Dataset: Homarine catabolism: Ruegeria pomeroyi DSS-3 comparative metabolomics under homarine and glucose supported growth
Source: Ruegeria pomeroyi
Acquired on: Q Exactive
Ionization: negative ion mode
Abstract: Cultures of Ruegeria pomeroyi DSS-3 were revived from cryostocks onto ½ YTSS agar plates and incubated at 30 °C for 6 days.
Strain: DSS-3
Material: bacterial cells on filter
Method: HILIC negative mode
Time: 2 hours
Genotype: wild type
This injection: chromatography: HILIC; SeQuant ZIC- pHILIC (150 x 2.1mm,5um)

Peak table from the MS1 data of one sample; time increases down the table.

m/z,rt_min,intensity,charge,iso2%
185.0823,17.72,4.6e4,-,-
151.0615,17.72,3.5e4,-,-
184.0621,17.73,5.3e4,-,-
158.0463,17.73,4.9e4,-,-
112.0391,17.73,4.6e4,-,-
156.0558,17.73,4.5e4,-,-
142.0400,17.73,3.3e4,-,-
68.9945,17.75,6.4e4,-,-
172.9760,17.75,5.4e4,-,-
155.0582,17.75,4.6e4,-,-
166.9565,17.76,7.0e4,-,-
134.0713,17.78,7.6e4,-,-
162.0776,17.78,3.6e4,-,-
214.0801,17.79,1.1e5,-,-
133.0396,17.79,1.0e5,-,-
201.0774,17.79,6.1e4,-,-
183.0669,17.79,5.4e4,-,-
160.0620,17.79,4.2e4,-,-
158.9336,17.81,4.0e4,-,-
77.9683,17.81,3.7e4,-,-
225.0889,17.83,3.7e4,-,-
103.0388,17.83,3.4e4,-,-
115.0056,17.84,5.5e4,-,-
95.0601,17.84,3.6e4,-,-
293.1759,17.86,8.5e4,-,-
98.9655,17.86,4.9e4,-,-
214.9332,17.86,3.5e4,-,-
144.9745,17.87,5.0e4,-,-
226.8404,17.87,3.8e4,-,-
148.1121,17.87,3.7e4,-,-
63.9994,17.89,8.1e4,-,-
128.0090,17.89,3.8e4,-,-
238.9483,17.89,3.5e4,-,-
122.9664,17.90,7.2e4,-,-
115.0024,17.94,3.4e4,-,-
61.0031,17.97,7.5e4,-,-
147.0190,17.97,3.8e4,-,-
96.9762,17.98,1.8e5,-,-
61.0166,17.98,1.0e5,-,-
200.0937,17.98,3.5e4,-,-
